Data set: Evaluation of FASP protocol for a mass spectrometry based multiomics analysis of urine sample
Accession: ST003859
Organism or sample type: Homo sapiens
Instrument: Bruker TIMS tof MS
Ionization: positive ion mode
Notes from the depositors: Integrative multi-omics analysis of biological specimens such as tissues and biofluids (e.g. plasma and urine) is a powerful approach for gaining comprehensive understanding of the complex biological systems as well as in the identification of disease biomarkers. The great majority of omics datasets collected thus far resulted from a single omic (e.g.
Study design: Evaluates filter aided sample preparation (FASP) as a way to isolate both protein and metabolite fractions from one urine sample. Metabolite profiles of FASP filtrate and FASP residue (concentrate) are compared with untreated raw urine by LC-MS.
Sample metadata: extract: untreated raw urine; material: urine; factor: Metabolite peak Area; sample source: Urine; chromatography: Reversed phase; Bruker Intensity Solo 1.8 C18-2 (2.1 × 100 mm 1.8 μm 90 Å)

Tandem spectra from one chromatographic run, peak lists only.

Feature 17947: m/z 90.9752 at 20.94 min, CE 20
|Mass|Relative intensity|
|:-:|:-:|
|52.124|100|
|55.792|100|
|62.235|100|
|65.697|100|
|71.618|100|
|85.980|100|

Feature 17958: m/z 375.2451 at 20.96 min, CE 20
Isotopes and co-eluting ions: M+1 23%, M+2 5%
|Mass|Relative intensity|
|:-:|:-:|
|375.245|100|
|185.093|2|
|249.105|1|
|274.124|1|
|297.232|1|
|175.138|1|
|331.321|1|

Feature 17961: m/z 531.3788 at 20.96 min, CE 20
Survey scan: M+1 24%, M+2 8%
|Mass|Relative intensity|
|:-:|:-:|
|531.378|100|
|464.384|12|
|339.153|11|
|90.975|9|
|464.415|6|
|488.267|3|
|53.930|2|
|118.085|2|
|119.937|2|
|233.991|2|
|234.964|2|
|254.217|2|
|258.224|2|
|261.013|2|
|280.210|2|
|309.726|2|
|413.903|2|
|482.363|2|
|526.550|2|

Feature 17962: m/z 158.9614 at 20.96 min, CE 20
|Mass|Relative intensity|
|:-:|:-:|
|57.725|100|
|59.237|100|
|82.803|100|
|97.748|100|
|149.858|100|

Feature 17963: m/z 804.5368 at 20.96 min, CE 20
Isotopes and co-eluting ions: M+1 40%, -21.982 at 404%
|Mass|Relative intensity|
|:-:|:-:|
|804.536|100|
|146.980|92|
|46.074|66|
|592.872|56|
|745.481|54|
|468.515|52|
|802.601|50|
|359.059|48|
|95.085|46|
|329.237|44|
|640.579|44|
|747.472|44|
|71.072|43|
|425.127|42|
|752.465|41|
|563.949|39|
|622.484|38|
|667.607|36|
|46.065|31|
|617.503|31|
|266.996|29|
|438.329|29|

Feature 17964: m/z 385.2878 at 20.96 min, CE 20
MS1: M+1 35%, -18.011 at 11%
|Mass|Relative intensity|
|:-:|:-:|
|385.285|100|
|327.219|17|
|42.042|15|
|74.977|4|
|80.926|4|
|123.999|4|
|138.111|4|
|167.045|4|
|174.205|4|
|237.951|4|
|248.934|4|
|253.115|4|
|267.312|4|
|318.927|4|
|374.238|4|
|378.201|4|
|378.457|4|

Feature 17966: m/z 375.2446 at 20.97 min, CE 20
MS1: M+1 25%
|Mass|Relative intensity|
|:-:|:-:|
|375.245|100|
|249.108|2|
|256.232|1|
|175.031|1|
|68.021|1|
|303.156|1|

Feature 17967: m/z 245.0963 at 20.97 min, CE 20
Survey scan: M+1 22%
|Mass|Relative intensity|
|:-:|:-:|
|245.096|100|
|57.069|34|
|57.077|31|
|176.065|28|
|52.069|6|
|89.862|6|
|124.036|6|
|126.953|6|
|129.034|6|
|154.969|6|
|157.121|6|
|160.847|6|

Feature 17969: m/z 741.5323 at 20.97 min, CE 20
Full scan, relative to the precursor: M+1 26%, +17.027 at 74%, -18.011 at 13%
|Mass|Relative intensity|
|:-:|:-:|
|373.192|100|
|741.534|65|
|374.197|27|
|375.205|20|
|346.264|19|
|62.060|18|
|708.457|17|
|149.130|15|
|672.667|14|
|430.294|13|
|739.462|13|
|139.034|13|
|522.305|13|
|121.099|12|
|133.082|12|
|311.951|12|
|336.225|12|
|739.655|12|
|282.055|11|
|369.349|11|
|447.321|11|
|148.069|11|

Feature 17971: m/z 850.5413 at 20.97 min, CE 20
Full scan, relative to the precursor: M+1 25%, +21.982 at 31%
|Mass|Relative intensity|
|:-:|:-:|
|850.541|100|
|782.550|73|
|723.491|68|
|599.488|65|
|848.530|51|
|577.505|50|
|783.568|44|
|146.981|43|
|149.130|43|
|780.545|34|
|784.554|31|
|721.502|30|
|148.051|30|
|848.421|27|
|190.092|27|
|848.606|22|
|597.407|21|
|601.503|21|
|826.883|21|
|265.962|20|
|579.512|20|
|580.516|20|

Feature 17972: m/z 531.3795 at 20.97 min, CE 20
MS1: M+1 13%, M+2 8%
|Mass|Relative intensity|
|:-:|:-:|
|531.380|100|
|464.382|16|
|357.146|12|
|448.052|12|
|435.148|9|
|393.950|9|
|333.942|8|
|419.938|4|
|46.071|4|
|78.012|2|
|85.116|2|
|89.002|2|
|142.115|2|
|160.990|2|
|165.052|2|
|280.720|2|
|297.344|2|
|366.025|2|
|397.709|2|
|440.872|2|
|445.776|2|
|449.874|2|

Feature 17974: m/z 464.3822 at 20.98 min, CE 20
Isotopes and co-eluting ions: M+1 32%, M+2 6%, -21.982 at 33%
|Mass|Relative intensity|
|:-:|:-:|
|464.384|100|
|111.038|1|
|331.216|1|
|391.203|1|
|172.111|1|
|395.214|1|
|236.830|1|

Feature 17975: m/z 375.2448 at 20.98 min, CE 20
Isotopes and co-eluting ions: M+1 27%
|Mass|Relative intensity|
|:-:|:-:|
|375.246|100|
|135.002|1|
|249.110|1|
|305.165|1|
|111.040|1|

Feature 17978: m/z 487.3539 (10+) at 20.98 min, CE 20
|Mass|Relative intensity|
|:-:|:-:|
|424.389|100|
|442.403|86|
|487.356|77|
|46.065|47|
|489.334|37|
|57.068|34|
|75.028|30|
|425.395|29|
|442.316|27|
|176.142|25|
|443.403|22|
|90.973|22|
|412.303|22|
|489.309|20|
|216.922|18|
|87.696|17|
|46.148|16|
|489.097|15|
|489.271|14|
|426.408|13|
|489.365|13|
|424.432|11|

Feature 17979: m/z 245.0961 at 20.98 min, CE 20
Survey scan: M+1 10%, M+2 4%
|Mass|Relative intensity|
|:-:|:-:|
|58.064|100|
|245.097|60|
|221.745|16|
|223.027|16|

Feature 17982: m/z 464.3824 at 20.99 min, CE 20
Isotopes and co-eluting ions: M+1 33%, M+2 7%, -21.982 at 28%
|Mass|Relative intensity|
|:-:|:-:|
|464.383|100|
|357.142|1|
|186.082|1|
|383.308|1|
|194.223|1|
|317.211|1|
|226.948|1|

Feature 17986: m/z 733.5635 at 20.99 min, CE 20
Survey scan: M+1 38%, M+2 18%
|Mass|Relative intensity|
|:-:|:-:|
|365.225|100|
|733.563|79|
|366.228|37|
|184.071|14|
|40.960|9|
|209.118|8|
|533.394|8|
|334.206|7|
|476.341|7|
|197.104|7|
|335.182|6|
|731.550|6|
|256.907|6|
|597.358|6|
|102.066|5|
|83.082|5|
|472.914|5|
|211.092|5|
|663.463|4|
|364.806|4|

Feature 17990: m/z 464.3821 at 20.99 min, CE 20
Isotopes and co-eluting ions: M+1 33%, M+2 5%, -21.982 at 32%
|Mass|Relative intensity|
|:-:|:-:|
|464.383|100|
|199.092|2|
|135.002|1|
|360.865|1|
|340.163|1|
|95.044|1|
|215.082|1|
|158.962|1|
|279.148|1|

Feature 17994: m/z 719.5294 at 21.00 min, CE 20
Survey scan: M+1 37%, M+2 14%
|Mass|Relative intensity|
|:-:|:-:|
|719.529|100|
|717.569|62|
|59.059|51|
|349.230|49|
|717.517|31|
|717.536|27|
|351.212|16|
|135.002|12|
|176.065|11|
|354.230|11|
|350.230|10|
|631.463|9|
|233.107|9|
|592.362|8|
|137.132|8|
|237.108|8|
|265.137|8|
|209.112|7|
|279.092|7|
|515.253|7|
|506.309|7|
|686.442|7|

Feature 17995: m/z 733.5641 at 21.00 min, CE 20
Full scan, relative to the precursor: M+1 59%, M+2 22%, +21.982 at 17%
|Mass|Relative intensity|
|:-:|:-:|
|733.563|100|
|365.224|80|
|184.071|36|
|366.229|13|
|731.566|11|
|195.093|10|
|226.945|7|
|376.244|7|
|95.084|6|
|333.885|6|
|46.065|6|
|333.196|5|
|294.931|5|
|244.999|4|
|669.440|4|
|731.541|4|
|370.350|4|
|368.121|4|
|368.241|4|
|563.435|4|
|522.784|3|

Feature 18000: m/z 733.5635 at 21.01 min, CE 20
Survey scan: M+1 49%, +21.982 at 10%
|Mass|Relative intensity|
|:-:|:-:|
|733.562|100|
|365.225|80|
|184.070|22|
|731.553|13|
|367.230|11|
|369.350|11|
|366.230|10|
|335.219|10|
|731.970|10|
|158.960|10|
|305.171|9|
|72.078|8|
|490.137|7|
|184.107|6|
|669.936|6|
|715.512|6|
|291.987|6|
|731.472|6|
|366.659|5|
|366.190|5|
|609.480|5|
|731.608|4|

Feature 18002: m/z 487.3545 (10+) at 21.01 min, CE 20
|Mass|Relative intensity|
|:-:|:-:|
|487.349|100|
|424.395|41|
|443.403|26|
|158.133|21|
|425.395|20|
|113.076|14|
|285.063|10|
|266.280|10|
|198.086|10|
|490.328|9|
|272.159|9|
|46.065|9|
|426.387|9|
|222.219|9|
|442.406|8|
|267.284|7|
|444.267|6|
|421.212|6|
|426.370|5|
|216.927|4|
|758.574|3|
|45.905|2|

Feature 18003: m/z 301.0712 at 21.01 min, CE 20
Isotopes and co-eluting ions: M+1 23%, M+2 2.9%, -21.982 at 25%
|Mass|Relative intensity|
|:-:|:-:|
|301.070|100|
|41.038|63|
|70.050|20|
|71.994|13|
|129.960|13|
|190.818|13|
|207.839|13|

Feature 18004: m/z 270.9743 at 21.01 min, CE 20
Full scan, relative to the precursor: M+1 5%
|Mass|Relative intensity|
|:-:|:-:|
|71.088|100|
|254.241|98|
|135.000|41|
|47.982|17|
|121.838|17|
|188.149|17|
|251.996|17|
|263.214|17|

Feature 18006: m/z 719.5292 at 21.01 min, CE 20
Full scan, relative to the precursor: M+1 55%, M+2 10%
|Mass|Relative intensity|
|:-:|:-:|
|719.530|100|
|717.568|67|
|349.228|54|
|717.508|49|
|717.529|40|
|351.208|33|
|350.232|21|
|148.116|15|
|147.114|14|
|353.228|14|
|176.990|12|
|42.034|11|
|133.096|11|
|226.948|10|
|304.971|10|
|242.922|10|
|264.122|10|
|349.192|10|
|716.997|10|
|333.201|9|
|40.960|9|
|370.347|8|

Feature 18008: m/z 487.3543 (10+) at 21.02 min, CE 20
|Mass|Relative intensity|
|:-:|:-:|
|487.352|100|
|424.390|30|
|46.065|26|
|489.338|15|
|176.142|14|
|113.076|13|
|442.401|12|
|43.052|11|
|489.380|11|
|266.280|10|
|176.063|10|
|158.130|10|
|443.402|10|
|489.274|9|
|229.927|6|
|426.371|5|
|489.359|5|
|210.113|4|
|54.799|2|
|60.353|2|
|66.972|2|
|71.416|2|

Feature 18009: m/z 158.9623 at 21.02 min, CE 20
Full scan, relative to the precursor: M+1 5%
|Mass|Relative intensity|
|:-:|:-:|
|41.564|100|
|57.165|100|
|58.981|100|
|75.974|100|
|92.354|100|
|97.956|100|
|116.723|100|
|122.571|100|
|131.686|100|
|145.640|100|
|153.782|100|

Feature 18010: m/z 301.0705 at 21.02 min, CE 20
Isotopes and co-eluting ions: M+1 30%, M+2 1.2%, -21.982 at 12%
|Mass|Relative intensity|
|:-:|:-:|
|234.032|100|
|69.977|24|
|82.986|24|
|90.898|24|
|119.059|24|
|147.119|24|
|162.914|24|
|191.797|24|
|201.230|24|
|288.356|24|

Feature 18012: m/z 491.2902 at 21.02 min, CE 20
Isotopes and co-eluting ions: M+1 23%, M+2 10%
|Mass|Relative intensity|
|:-:|:-:|
|491.291|100|
|424.393|34|
|215.123|30|
|415.036|21|
|489.358|18|
|359.221|14|
|425.399|12|
|474.290|10|
|40.936|7|
|60.046|7|
|76.028|7|
|107.985|7|
|133.133|7|
|153.038|7|
|231.842|7|
|269.212|7|
|328.832|7|
|376.753|7|
|380.374|7|
|382.412|7|
|399.353|7|
|464.980|7|

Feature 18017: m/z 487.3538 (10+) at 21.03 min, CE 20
|Mass|Relative intensity|
|:-:|:-:|
|487.354|100|
|46.064|52|
|424.391|39|
|443.403|23|
|442.401|20|
|425.392|19|
|46.079|12|
|489.336|11|
|178.151|10|
|125.077|9|
|57.070|8|
|425.270|7|
|489.309|5|
|489.935|5|
|431.118|5|
|489.362|5|
|101.974|4|

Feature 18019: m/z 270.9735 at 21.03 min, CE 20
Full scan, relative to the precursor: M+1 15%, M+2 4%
|Mass|Relative intensity|
|:-:|:-:|
|135.003|100|
|255.245|85|
|41.038|81|
|129.985|79|
|254.243|70|
|255.999|23|
|235.157|21|
|41.032|19|
|91.069|19|
|100.114|19|
|110.143|19|
|201.141|19|
|203.919|19|

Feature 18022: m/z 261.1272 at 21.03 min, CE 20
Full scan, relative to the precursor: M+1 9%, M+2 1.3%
|Mass|Relative intensity|
|:-:|:-:|
|261.127|100|
|217.103|8|
|102.972|2|
|157.141|2|
|159.983|2|
|167.956|2|
|239.131|2|
|254.939|2|

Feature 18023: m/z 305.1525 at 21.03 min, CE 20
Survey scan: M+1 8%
|Mass|Relative intensity|
|:-:|:-:|
|305.152|100|
|91.053|20|
|62.981|17|
|213.239|14|
|129.983|12|
|90.977|11|
|212.240|9|
|202.226|7|
|122.953|3|
|146.952|3|
|146.998|3|
|180.214|3|
|181.787|3|
|193.148|3|
|214.245|3|
|227.858|3|
|267.291|3|
|293.756|3|

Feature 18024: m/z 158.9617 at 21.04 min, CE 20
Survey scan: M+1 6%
|Mass|Relative intensity|
|:-:|:-:|
|48.228|100|
|49.518|100|
|52.447|100|
|59.661|100|
|60.989|100|
|67.408|100|
|77.516|100|
|88.197|100|
|101.247|100|
|124.728|100|
|125.664|100|
|143.156|100|
|149.585|100|

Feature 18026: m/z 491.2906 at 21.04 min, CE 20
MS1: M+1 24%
|Mass|Relative intensity|
|:-:|:-:|
|491.291|100|
|270.805|24|
|148.924|20|
|176.065|20|
|218.915|17|
|270.975|15|
|385.174|14|
|357.144|11|
|46.061|5|
|58.014|5|
|105.026|5|
|130.032|5|
|134.985|5|
|140.899|5|
|148.833|5|
|238.062|5|
|348.722|5|
|376.851|5|
|395.733|5|
|405.773|5|
|453.669|5|

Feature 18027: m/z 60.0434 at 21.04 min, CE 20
|Mass|Relative intensity|
|:-:|:-:|
|53.508|100|
|55.382|100|

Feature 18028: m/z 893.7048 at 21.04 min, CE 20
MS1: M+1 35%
|Mass|Relative intensity|
|:-:|:-:|
|893.706|100|
|891.690|28|
|613.466|24|
|317.206|17|
|286.983|16|
|669.435|16|
|319.217|15|
|611.451|15|
|697.465|13|
|848.502|12|
|146.978|12|
|296.961|12|
|600.493|12|
|265.244|12|
|706.561|11|
|638.473|11|
|784.175|11|
|635.450|11|
|891.638|10|
|337.266|10|
|651.352|10|
|635.539|10|

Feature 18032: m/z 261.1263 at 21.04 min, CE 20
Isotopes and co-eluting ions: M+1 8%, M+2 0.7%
|Mass|Relative intensity|
|:-:|:-:|
|261.126|100|
|43.053|13|
|48.955|3|
|84.078|3|
|149.155|3|
|158.068|3|
|171.838|3|
|180.079|3|
|212.982|3|
|218.904|3|
|253.771|3|
|255.099|3|

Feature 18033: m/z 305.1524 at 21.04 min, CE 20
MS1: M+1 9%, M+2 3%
|Mass|Relative intensity|
|:-:|:-:|
|305.152|100|
|62.981|34|
|129.985|26|
|47.973|5|
|53.976|5|
|55.992|5|
|95.904|5|
|150.124|5|
|153.844|5|
|178.211|5|
|179.203|5|
|197.953|5|
|294.964|5|
|297.046|5|

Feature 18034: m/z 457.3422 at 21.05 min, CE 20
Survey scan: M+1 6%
|Mass|Relative intensity|
|:-:|:-:|
|457.343|100|
|45.033|9|
|216.067|6|
|176.854|5|
|230.860|5|
|253.115|5|
|301.915|5|
|415.461|5|

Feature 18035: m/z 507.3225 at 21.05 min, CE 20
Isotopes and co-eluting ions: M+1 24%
|Mass|Relative intensity|
|:-:|:-:|
|507.323|100|
|371.154|17|
|127.054|10|
|169.045|10|
|245.110|9|
|155.066|9|
|438.088|8|
|505.411|6|
|392.321|6|
|265.959|3|
|234.964|2|
|266.080|2|
|306.273|2|
|315.931|2|
|360.698|2|
|380.938|2|
|398.970|2|
|473.857|2|
|500.410|2|

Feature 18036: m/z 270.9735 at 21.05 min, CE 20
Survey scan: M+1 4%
|Mass|Relative intensity|
|:-:|:-:|
|158.027|100|
|58.064|96|
|254.243|40|
|49.043|19|
|74.890|19|
|121.842|19|
|125.879|19|
|138.008|19|
|144.992|19|
|157.884|19|

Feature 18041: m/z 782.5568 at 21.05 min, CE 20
|Mass|Relative intensity|
|:-:|:-:|
|782.554|100|
|184.070|41|
|60.044|35|
|146.980|28|
|780.535|19|
|600.499|14|
|577.509|12|
|102.089|9|
|467.248|9|
|723.483|9|
|597.476|9|
|780.568|8|
|557.437|7|
|86.097|6|
|158.960|6|
|758.513|6|
|183.172|6|
|59.045|6|
|599.498|5|
|163.143|5|
|578.519|5|
|780.598|5|

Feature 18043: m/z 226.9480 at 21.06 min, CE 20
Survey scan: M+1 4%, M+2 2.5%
|Mass|Relative intensity|
|:-:|:-:|
|90.975|100|
|54.040|78|
|83.891|13|
|109.043|13|
|133.089|13|
|185.862|13|
|193.833|13|

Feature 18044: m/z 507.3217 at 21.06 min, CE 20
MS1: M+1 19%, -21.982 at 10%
|Mass|Relative intensity|
|:-:|:-:|
|507.320|100|
|156.069|10|
|372.162|8|
|371.157|7|
|108.948|6|
|215.086|5|
|470.412|5|
|439.299|4|
|441.297|3|
|436.237|2|
|76.993|1|
|105.129|1|
|110.892|1|
|188.170|1|
|206.134|1|
|219.281|1|
|276.099|1|
|298.706|1|
|332.978|1|
|376.656|1|
|399.943|1|
|445.829|1|

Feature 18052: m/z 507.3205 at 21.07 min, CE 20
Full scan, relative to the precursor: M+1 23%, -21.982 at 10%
|Mass|Relative intensity|
|:-:|:-:|
|507.321|100|
|439.154|9|
|142.062|8|
|257.950|8|
|317.058|8|
|291.186|6|
|441.294|5|
|84.043|5|
|277.174|5|
|389.074|4|
|46.076|2|
|53.967|2|
|77.870|2|
|100.086|2|
|162.141|2|
|176.223|2|
|262.956|2|
|345.390|2|
|380.766|2|
|399.661|2|
|431.706|2|
|443.311|2|

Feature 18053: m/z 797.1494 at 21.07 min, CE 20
|Mass|Relative intensity|
|:-:|:-:|
|797.148|100|
|795.625|28|
|599.489|22|
|513.307|19|
|60.050|18|
|685.545|16|
|199.975|16|
|727.557|16|
|136.054|14|
|317.205|14|
|795.599|14|
|60.081|14|
|129.985|14|
|515.366|14|
|358.162|13|
|136.045|13|
|360.101|13|
|726.484|12|
|780.531|12|
|146.980|12|
|712.447|12|
|795.412|12|

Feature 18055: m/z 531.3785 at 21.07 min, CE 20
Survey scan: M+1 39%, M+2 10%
|Mass|Relative intensity|
|:-:|:-:|
|531.377|100|
|464.388|25|
|226.947|24|
|465.384|22|
|90.975|21|
|412.280|14|
|270.981|10|
|349.218|8|
|344.955|7|
|359.028|6|
|104.991|3|
|142.937|3|
|172.137|3|
|190.849|3|
|202.128|3|
|338.178|3|
|366.964|3|
|384.215|3|
|418.459|3|
|505.698|3|

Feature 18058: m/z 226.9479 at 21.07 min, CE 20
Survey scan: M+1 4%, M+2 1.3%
|Mass|Relative intensity|
|:-:|:-:|
|90.973|100|
|67.054|97|
|41.948|26|
|61.041|26|
|68.931|26|
|79.945|26|
|100.893|26|
|102.004|26|
|124.121|26|
|180.168|26|
|180.218|26|

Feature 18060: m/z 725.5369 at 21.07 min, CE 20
|Mass|Relative intensity|
|:-:|:-:|
|46.064|100|
|357.197|71|
|725.540|64|
|359.213|34|
|370.348|30|
|61.090|22|
|358.198|22|
|341.205|18|
|135.117|16|
|624.524|14|
|281.047|12|
|355.179|12|
|385.171|12|
|142.935|11|
|356.184|11|
|723.569|11|
|265.964|11|
|443.248|11|
|545.305|11|
|708.822|11|
|369.349|10|
|558.267|10|

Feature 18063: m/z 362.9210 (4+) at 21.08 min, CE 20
|Mass|Relative intensity|
|:-:|:-:|
|226.946|100|
|90.974|76|
|59.988|67|
|61.985|67|
|365.264|63|
|158.964|56|
|239.177|43|
|227.138|28|
|45.769|11|
|46.798|11|
|46.804|11|
|47.428|11|
|51.253|11|
|53.952|11|
|54.198|11|
|63.212|11|
|77.624|11|
|95.032|11|
|112.623|11|
|133.597|11|
|262.156|11|
|330.076|11|

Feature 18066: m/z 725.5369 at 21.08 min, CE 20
|Mass|Relative intensity|
|:-:|:-:|
|46.064|100|
|725.537|63|
|357.198|54|
|46.071|25|
|359.212|21|
|433.565|20|
|685.543|17|
|703.889|16|
|339.182|14|
|353.230|12|
|129.985|11|
|360.217|11|
|265.956|10|
|686.563|9|
|339.323|9|
|668.553|9|
|355.227|9|
|686.530|9|
|542.988|8|
|226.946|8|
|369.343|8|
|504.835|8|

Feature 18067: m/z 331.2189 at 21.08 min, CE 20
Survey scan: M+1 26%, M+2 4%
|Mass|Relative intensity|
|:-:|:-:|
|331.217|100|
|143.083|84|
|62.983|70|
|189.141|59|
|46.067|41|
|170.163|14|
|198.918|14|
|294.079|14|
|306.826|14|
|325.313|14|

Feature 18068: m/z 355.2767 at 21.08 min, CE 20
|Mass|Relative intensity|
|:-:|:-:|
|355.276|100|
|61.037|54|
|80.946|34|
|58.065|33|
|46.068|31|
|220.929|26|
|285.005|19|
|150.013|17|
|83.948|6|
|139.905|6|
|148.998|6|
|240.226|6|
|245.864|6|
|276.021|6|
|332.150|6|

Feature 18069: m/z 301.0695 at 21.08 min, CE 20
|Mass|Relative intensity|
|:-:|:-:|
|301.074|100|
|122.977|56|
|135.506|22|
|136.200|22|
|147.868|22|
|152.929|22|
|158.052|22|
|161.529|22|
|166.594|22|
|193.621|22|
|257.782|22|
|267.296|22|
|270.782|22|
|279.536|22|
|284.395|22|

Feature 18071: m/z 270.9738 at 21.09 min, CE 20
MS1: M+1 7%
|Mass|Relative intensity|
|:-:|:-:|
|204.051|100|
|45.032|90|
|57.934|73|
|135.002|71|
|59.041|17|
|108.898|17|
|154.061|17|

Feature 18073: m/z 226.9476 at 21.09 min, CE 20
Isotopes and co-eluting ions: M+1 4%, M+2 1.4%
|Mass|Relative intensity|
|:-:|:-:|
|90.975|100|

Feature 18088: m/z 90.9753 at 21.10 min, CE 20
|Mass|Relative intensity|
|:-:|:-:|
|63.031|100|
|68.168|100|
|75.739|100|

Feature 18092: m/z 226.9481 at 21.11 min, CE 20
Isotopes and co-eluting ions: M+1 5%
|Mass|Relative intensity|
|:-:|:-:|
|90.975|100|
|145.030|26|
|98.960|23|
|45.032|19|
|189.955|11|
|72.090|4|
|104.104|4|
|121.857|4|
|145.189|4|
|173.182|4|
|184.100|4|

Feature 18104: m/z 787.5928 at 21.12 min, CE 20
|Mass|Relative intensity|
|:-:|:-:|
|184.070|100|
|185.074|12|
|787.593|8|
|785.575|5|
